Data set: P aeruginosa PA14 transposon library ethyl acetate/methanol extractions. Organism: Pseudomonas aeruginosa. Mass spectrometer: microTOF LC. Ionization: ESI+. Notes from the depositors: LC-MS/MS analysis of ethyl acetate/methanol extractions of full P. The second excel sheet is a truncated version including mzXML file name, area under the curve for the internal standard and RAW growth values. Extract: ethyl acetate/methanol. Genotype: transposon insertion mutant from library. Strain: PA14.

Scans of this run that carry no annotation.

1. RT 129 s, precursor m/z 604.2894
70.062	19
136.075	48
169.131	38
197.128	65
227.103	87
233.128	78
234.131	19
244.132	100
245.121	31
246.114	17
261.127	74
262.127	22
326.173	74
327.179	22
360.195	56
375.137	15
407.197	15
441.232	28
461.242	19
489.234	48
490.225	31
505.235	15

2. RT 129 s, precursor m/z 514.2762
112.920	12
155.084	57
159.074	13
197.131	41
213.125	21
229.157	36
230.157	15
243.133	48
244.134	11
254.144	13
256.128	17
284.124	100
285.128	11
300.160	22
302.143	11
318.168	13
336.122	15
383.194	27
397.203	16
415.219	87
416.216	21
514.277	11

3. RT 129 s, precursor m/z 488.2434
70.063	13
120.083	15
132.102	10
136.073	14
147.074	27
177.051	9
195.114	11
197.130	11
199.110	12
201.131	12
217.135	65
229.123	9
233.136	10
243.139	12
244.132	55
245.117	100
246.115	13
279.130	12
341.181	81
342.174	11
366.057	9
488.245	9

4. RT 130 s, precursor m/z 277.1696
70.063	47
72.076	8
84.042	10
86.094	25
98.058	12
115.088	7
130.047	15
137.072	11
147.075	22
152.127	7
165.137	8
169.135	44
183.149	100
184.154	11
195.122	8
197.131	15
211.144	80
212.147	10
227.102	26
228.105	11
244.128	25
264.207	10

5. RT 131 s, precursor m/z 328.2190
70.063	8
84.046	8
86.092	15
120.084	15
146.031	9
166.114	7
169.128	25
181.085	10
183.143	15
184.151	8
185.171	9
193.098	9
211.135	11
215.139	100
216.134	9
229.153	28
230.162	11
266.125	8
285.096	8
292.200	8
303.153	8
311.095	8

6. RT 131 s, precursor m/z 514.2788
70.064	10
127.085	8
155.080	39
159.079	9
169.132	15
187.072	8
197.129	20
198.133	6
243.135	30
244.133	15
254.146	10
256.129	13
261.143	6
284.126	97
285.129	15
302.136	14
318.169	8
383.194	16
397.206	11
415.219	100
416.221	14
514.286	8

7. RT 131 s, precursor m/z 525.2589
70.063	11
112.115	5
115.087	5
147.077	26
161.076	5
166.065	5
183.141	14
205.085	5
211.141	6
217.121	5
218.120	5
227.103	13
233.126	6
234.082	6
235.111	5
244.129	100
245.132	11
266.115	5
269.114	5
282.144	7
314.169	12
394.087	5

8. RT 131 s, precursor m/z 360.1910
70.065	7
86.096	7
104.049	9
116.071	4
132.043	4
132.102	8
153.103	4
171.080	4
181.093	10
183.149	10
197.130	4
201.124	4
211.145	5
226.119	10
229.153	100
230.156	20
238.150	4
239.135	4
245.130	4
247.121	6
263.142	8
277.089	4

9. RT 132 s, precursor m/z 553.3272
70.064	3
130.050	2
147.076	16
169.133	4
183.148	14
184.151	2
211.144	26
212.137	2
227.103	5
229.157	3
244.131	100
245.130	9
310.212	4
343.199	3
440.242	2

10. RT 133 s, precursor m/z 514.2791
127.085	9
132.100	10
155.081	30
156.083	7
169.132	13
187.067	16
197.128	11
226.124	7
229.155	19
243.134	35
256.131	16
261.144	8
284.123	82
285.126	18
302.133	9
318.173	10
355.196	12
383.191	15
397.202	10
401.203	8
415.219	100
416.220	13

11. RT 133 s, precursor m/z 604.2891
116.069	8
136.075	34
169.133	43
197.128	49
227.103	62
228.104	11
229.124	7
233.128	49
234.132	12
245.114	10
261.123	97
262.133	6
293.113	5
326.171	100
327.172	14
342.181	16
360.192	31
441.231	21
442.233	10
461.238	11
489.236	57
490.236	20

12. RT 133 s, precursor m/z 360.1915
70.066	15
104.045	4
120.080	9
125.077	6
147.075	3
155.113	3
170.064	5
181.097	7
183.145	4
201.116	3
211.145	3
217.133	14
229.153	100
230.156	13
247.110	4
250.100	4
251.140	4
258.814	4
263.135	14
264.143	4
294.181	4
312.185	6

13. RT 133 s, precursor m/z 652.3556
70.061	11
181.093	6
208.105	18
209.095	6
211.141	9
217.123	32
218.129	5
226.115	6
244.133	7
245.140	6
276.172	12
304.175	7
314.172	100
315.174	16
321.190	5
322.175	14
339.201	10
345.177	7
427.251	6
634.347	15
635.375	8
652.361	5

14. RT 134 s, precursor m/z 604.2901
116.071	15
136.075	39
169.133	52
197.129	38
227.103	65
228.106	7
229.117	12
233.128	61
234.130	7
245.115	8
261.124	100
262.130	13
326.171	77
327.177	11
342.184	7
360.190	40
361.190	7
441.232	22
461.236	10
489.233	55
490.234	12
604.294	17

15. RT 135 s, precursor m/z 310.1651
70.062	29
84.078	10
88.025	12
104.051	28
120.081	51
129.103	17
130.088	8
135.093	8
147.111	68
153.100	8
181.097	10
203.118	8
209.128	11
217.135	45
218.135	10
226.146	18
238.121	8
243.069	15
244.164	100
245.143	11
300.164	10
301.070	8

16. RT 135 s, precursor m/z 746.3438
129.099	8
147.108	8
167.081	14
195.078	7
217.135	48
218.132	6
226.153	13
244.165	100
245.135	9
256.166	9
259.075	12
292.133	15
328.132	10
342.175	7
356.127	6
391.236	6
439.194	11
475.201	14
488.290	26
682.355	38
683.362	11
746.354	42

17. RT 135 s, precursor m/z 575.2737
70.063	8
120.081	30
211.145	6
216.100	19
217.133	95
218.137	11
226.121	21
227.126	6
229.119	6
234.109	17
244.132	8
245.130	58
246.134	9
314.135	11
323.171	18
324.170	6
331.161	68
332.171	10
342.183	6
428.214	100
429.218	41
470.230	14

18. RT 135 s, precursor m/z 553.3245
86.094	5
120.081	4
147.079	7
167.079	7
183.147	21
195.071	5
197.127	4
211.145	42
212.105	9
213.126	10
227.102	10
229.157	30
230.119	12
239.138	8
244.129	100
245.121	21
267.138	4
283.216	4
309.147	4
325.188	6
326.176	5
440.249	11

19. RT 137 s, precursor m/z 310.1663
70.062	37
84.080	19
85.066	3
104.053	15
120.080	34
121.081	8
129.101	14
130.085	16
131.045	4
147.113	50
153.103	3
181.135	5
209.128	8
217.134	60
218.133	5
226.156	17
227.133	7
228.130	3
244.166	100
245.144	5
246.143	3
300.171	16

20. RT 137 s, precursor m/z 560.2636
120.080	7
141.102	12
169.096	21
170.095	2
217.132	7
245.115	100
246.118	9
298.152	3
316.166	8
392.180	6

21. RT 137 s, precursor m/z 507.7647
70.065	26
120.081	17
147.114	17
155.098	17
191.084	20
207.121	19
208.112	17
213.131	22
217.120	95
229.152	20
235.122	33
266.131	54
272.141	18
314.170	100
328.160	27
328.686	20
345.167	42
346.161	24
363.177	60
446.208	25
474.211	32
491.241	18

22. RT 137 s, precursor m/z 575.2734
120.081	19
183.154	20
187.109	16
195.112	31
203.100	17
212.139	22
216.094	16
217.133	86
218.136	19
230.114	16
244.125	23
245.128	39
246.125	19
279.129	14
331.157	20
376.169	17
410.669	14
428.214	100
429.218	55
445.680	15
461.243	16
575.274	19

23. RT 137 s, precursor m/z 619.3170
70.061	6
104.049	6
120.078	5
129.106	5
147.114	11
188.064	4
201.103	8
213.085	6
217.129	11
226.153	6
229.100	19
230.109	5
244.166	100
245.158	9
330.165	5
358.159	15
373.226	5
376.170	38
377.189	5
391.230	15
473.221	5
488.279	7

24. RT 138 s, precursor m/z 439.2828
70.061	13
86.093	11
98.061	11
114.088	7
116.066	11
126.048	7
183.150	100
184.154	11
200.121	7
211.144	60
212.141	16
213.124	18
217.116	30
229.154	78
230.116	7
241.101	7
246.146	8
298.135	8
306.670	8
324.232	9
326.211	41
327.217	8

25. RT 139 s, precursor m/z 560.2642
70.062	5
120.081	12
141.101	20
169.096	25
170.099	3
217.132	7
245.115	100
246.118	10
247.115	2
298.155	3
316.164	7
392.180	6

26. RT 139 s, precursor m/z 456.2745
70.062	7
101.069	11
115.086	16
132.100	20
169.132	29
197.128	31
198.123	37
214.154	8
226.119	100
227.123	13
242.148	65
243.135	41
244.133	17
245.129	13
260.161	28
261.168	9
263.134	14
307.173	9
340.185	33
357.213	96
358.214	24
360.187	11

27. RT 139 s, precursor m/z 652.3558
70.061	14
180.108	8
191.083	8
208.111	23
209.093	10
211.139	13
217.116	50
226.119	15
228.117	7
229.141	8
230.114	7
231.108	8
244.141	10
296.169	9
314.169	100
315.178	22
322.176	21
339.200	19
340.200	13
427.250	11
634.345	25
635.360	14

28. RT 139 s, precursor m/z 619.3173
104.052	14
148.113	8
159.116	9
180.106	8
201.106	28
209.130	11
217.129	19
218.135	9
226.150	20
229.103	21
230.110	12
244.166	100
245.121	11
298.146	9
376.170	23
377.171	17
378.155	11
383.192	8
391.236	33
392.229	10
488.292	9
608.772	8

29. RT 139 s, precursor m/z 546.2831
72.082	11
116.068	12
136.075	12
143.116	13
148.059	10
159.088	13
197.131	10
198.027	11
199.114	16
217.114	20
233.127	100
234.131	52
239.105	11
251.130	10
261.122	82
262.135	14
268.177	13
279.135	15
300.119	12
314.168	18
337.141	26
376.187	10

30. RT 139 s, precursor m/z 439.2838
70.061	12
98.055	14
113.021	6
116.068	11
183.147	100
184.151	15
195.113	8
211.144	80
212.150	10
213.124	31
225.076	6
229.154	97
230.155	12
232.168	6
251.099	6
255.176	8
294.153	8
302.709	6
308.201	7
326.207	59
327.216	12
379.098	6

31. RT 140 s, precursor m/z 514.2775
72.078	6
99.093	6
159.076	13
183.143	4
187.077	11
189.080	3
213.140	5
227.100	4
229.155	100
230.156	11
244.137	4
284.126	15
285.128	5
302.155	5
331.661	5
342.674	3
383.188	4
384.154	4
395.239	4
415.223	7
440.220	4
441.719	4

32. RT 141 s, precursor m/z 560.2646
70.063	4
120.080	7
141.102	14
142.108	3
169.097	23
217.133	10
245.115	100
246.118	9
247.110	3
263.140	2
298.153	3
316.169	6
392.184	6
489.232	2

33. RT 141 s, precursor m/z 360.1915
70.061	35
71.068	12
86.097	10
103.053	10
104.052	9
116.067	16
120.080	22
124.031	9
132.100	9
148.082	9
166.085	8
187.103	14
201.114	15
203.109	9
211.098	13
213.121	38
217.136	27
229.156	100
234.925	9
246.119	11
251.140	10
263.144	11

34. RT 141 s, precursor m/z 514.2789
159.075	10
183.149	2
187.071	15
229.155	100
230.158	10
231.163	2
284.122	2

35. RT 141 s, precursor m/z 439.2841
70.063	22
86.094	17
98.065	7
126.055	8
147.052	5
156.857	5
183.148	72
184.151	20
195.112	9
209.084	6
211.144	100
212.146	18
213.129	13
229.156	83
230.155	16
241.150	6
285.117	5
324.066	6
324.226	15
326.212	43
327.207	16
398.159	6

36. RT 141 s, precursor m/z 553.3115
70.064	5
87.053	5
167.077	9
183.148	10
184.112	5
211.140	13
212.104	18
213.118	9
229.155	100
230.115	27
231.122	4
239.142	6
244.131	8
307.180	5
308.158	6
309.148	17
325.187	23
326.186	6
343.193	13
344.189	5
440.252	11
441.247	7

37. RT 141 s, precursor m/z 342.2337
70.061	5
86.092	11
97.985	5
98.093	5
110.073	5
126.048	5
132.065	5
143.091	5
145.065	7
155.153	6
169.159	6
186.094	5
196.094	5
201.118	6
217.123	6
226.042	7
229.155	100
230.157	12
231.135	6
286.065	6
300.086	6
324.124	7

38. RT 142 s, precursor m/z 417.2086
70.063	10
81.069	7
86.092	11
110.066	5
115.036	7
120.081	18
127.086	66
152.025	4
155.082	100
170.056	5
202.108	10
217.129	13
227.097	5
229.152	5
233.101	4
244.164	6
245.127	9
263.143	10
284.142	5
318.309	5
325.100	4
330.142	4

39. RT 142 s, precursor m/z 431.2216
70.064	15
86.095	15
120.075	32
129.093	16
141.102	58
159.087	25
160.074	16
169.097	79
181.955	14
187.074	14
215.140	36
216.135	39
217.132	100
241.001	15
245.141	16
263.139	27
270.117	15
284.117	15
309.018	19
320.131	20
335.152	14
382.170	14

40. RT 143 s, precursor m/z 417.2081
70.063	15
116.069	10
120.080	22
127.086	73
128.086	3
130.066	2
155.080	100
156.081	7
162.028	2
217.134	8
229.154	3
233.092	3
244.163	4
245.128	3
257.124	3
263.138	5
271.938	3
274.159	3
284.141	4
302.150	5
308.145	2
352.148	3

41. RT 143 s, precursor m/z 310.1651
70.064	34
71.068	10
98.061	9
104.052	12
120.081	18
124.066	9
129.103	14
132.094	8
147.110	21
153.095	8
201.097	9
209.125	8
211.114	9
212.081	8
217.133	49
218.139	25
222.120	8
244.168	100
245.155	20
246.134	8
300.170	18
306.134	9

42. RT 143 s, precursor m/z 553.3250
167.081	6
183.147	21
184.112	10
195.075	5
211.145	18
212.104	34
229.155	100
230.152	9
245.127	4
264.137	3
267.133	8
284.153	3
307.171	4
308.162	5
309.148	16
310.151	5
325.184	25
326.186	9
343.195	13
422.234	5
423.225	4
440.253	13

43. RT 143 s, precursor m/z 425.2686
70.063	4
72.079	3
86.093	3
116.068	11
117.071	3
126.053	3
167.159	4
169.134	52
170.138	6
183.148	54
184.142	5
197.128	48
198.135	12
211.143	100
212.151	9
213.150	5
215.139	19
228.126	3
241.153	6
265.169	3
310.214	10
312.191	10

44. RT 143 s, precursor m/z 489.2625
70.062	11
116.069	21
130.044	6
136.075	30
183.150	72
184.146	6
211.144	100
212.147	15
217.135	6
233.130	94
234.133	15
244.127	6
261.124	69
262.119	10
263.138	21
279.134	28
280.129	5
374.214	13
376.182	16
377.183	5
391.201	4
392.215	6

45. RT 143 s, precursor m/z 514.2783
70.061	8
71.068	6
138.838	8
155.081	8
156.083	6
159.076	14
181.059	8
187.074	6
195.116	10
201.124	10
215.137	6
226.122	6
229.153	100
230.158	22
258.158	7
285.149	6
302.138	7
306.109	8
327.183	7
367.387	9
494.263	7
514.273	6

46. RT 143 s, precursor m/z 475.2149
70.061	8
98.023	3
116.077	3
159.069	3
163.088	3
167.118	3
169.140	3
170.064	3
171.075	18
183.146	3
197.135	3
217.135	5
219.079	16
221.076	4
229.156	100
230.155	8
245.145	3
263.146	3
281.127	3
286.065	3
302.143	3
306.134	3

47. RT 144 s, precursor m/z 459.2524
70.063	10
98.055	10
120.081	10
126.048	7
166.077	7
169.133	35
195.113	7
197.128	26
208.108	10
213.124	6
214.125	10
229.154	20
246.133	18
263.138	100
264.139	14
265.141	6
328.106	7
340.181	8
360.192	86
361.188	11
364.704	9
397.472	8

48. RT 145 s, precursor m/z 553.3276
70.063	3
167.081	5
183.148	12
184.110	9
195.075	6
211.143	18
212.103	33
213.103	4
229.156	100
230.158	11
239.138	4
267.134	8
308.163	5
309.146	14
325.186	20
326.175	8
343.198	11
422.240	2
423.226	3
440.248	21
441.255	4
553.333	9

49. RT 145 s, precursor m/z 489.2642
70.063	15
86.094	6
116.069	8
136.075	39
183.150	61
184.154	5
211.143	89
212.145	13
229.140	4
233.128	100
234.127	16
245.128	11
261.123	85
262.121	8
263.139	21
279.135	38
280.141	6
374.206	11
375.205	4
376.183	16
377.189	4
489.268	5

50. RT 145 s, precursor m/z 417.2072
70.064	10
115.077	6
116.068	7
120.080	29
126.077	7
127.087	42
140.087	8
154.083	6
155.083	100
156.078	6
189.088	7
212.099	8
225.126	6
229.157	10
245.136	9
266.166	8
268.919	5
273.179	6
275.153	9
302.163	8
308.178	6
396.659	7

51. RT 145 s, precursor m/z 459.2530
70.064	7
169.133	32
170.137	2
194.082	3
195.116	8
197.127	15
216.119	3
263.139	100
264.145	12
321.147	2
348.194	2
360.193	59
361.192	14

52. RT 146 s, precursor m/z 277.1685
70.064	33
86.095	46
87.051	21
122.060	22
125.072	13
153.061	11
167.081	100
175.113	8
183.147	33
184.112	37
193.131	10
195.078	46
196.060	9
210.157	16
211.140	17
212.103	63
229.155	16
234.153	9
239.143	11
248.139	10
263.147	21
264.131	11

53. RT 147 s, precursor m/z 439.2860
70.063	11
86.095	7
98.059	6
116.069	3
126.053	4
183.149	43
184.151	3
195.112	7
211.144	30
212.147	3
229.155	100
230.159	11
326.207	84
327.210	11

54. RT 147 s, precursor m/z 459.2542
70.063	8
72.082	3
98.059	3
126.055	6
169.133	33
170.134	5
195.115	6
197.128	20
213.120	3
217.135	4
229.156	2
251.135	2
263.139	100
264.144	15
348.186	4
360.192	83
361.196	16

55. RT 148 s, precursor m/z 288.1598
70.063	34
85.066	11
110.073	100
111.064	10
121.088	11
128.038	11
148.105	10
154.075	10
175.088	10
178.133	39
193.128	11
196.067	10
198.089	14
202.107	11
217.039	10
223.153	66
228.145	9
234.075	9
249.113	9
251.154	14
252.090	9
267.126	9

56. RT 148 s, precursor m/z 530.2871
70.061	10
120.078	13
127.092	13
155.081	24
155.153	6
173.095	6
183.149	8
201.134	6
217.129	17
218.126	8
226.153	6
228.097	6
229.155	100
230.158	9
244.128	8
245.131	9
284.133	7
286.177	19
297.112	6
315.132	6
338.110	6
440.222	6

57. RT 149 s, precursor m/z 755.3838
167.079	12
183.148	6
184.108	8
195.076	5
211.142	6
212.104	66
213.105	6
229.153	100
230.161	13
293.129	4
309.143	8
316.152	16
325.187	6
326.199	7
343.199	6
413.207	6
423.220	5
439.287	7
440.252	62
441.251	18
510.215	5
527.251	7

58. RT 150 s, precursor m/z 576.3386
86.093	9
110.071	41
138.064	14
178.132	13
183.150	50
184.153	19
211.144	85
212.137	9
215.134	9
223.155	100
224.157	12
229.158	17
237.089	7
251.151	58
252.153	11
326.211	32
342.131	7
354.263	8
433.290	9
439.294	11
440.300	7
461.282	18

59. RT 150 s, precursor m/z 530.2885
120.079	11
127.086	15
155.080	60
168.083	7
197.131	10
215.134	7
215.820	6
217.135	25
218.082	7
229.155	100
230.156	16
252.134	8
284.132	9
285.116	7
286.171	29
292.080	6
302.143	6
315.115	7
341.116	6
371.209	11
383.229	12
530.295	20

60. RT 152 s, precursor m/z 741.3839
120.080	8
155.079	19
183.149	23
217.134	17
230.113	100
231.119	15
240.169	13
245.128	16
252.133	27
268.163	7
285.197	11
302.151	10
337.223	40
338.224	9
365.219	30
399.198	9
484.290	46
485.290	17
512.283	56
513.289	21
594.329	20
741.392	34
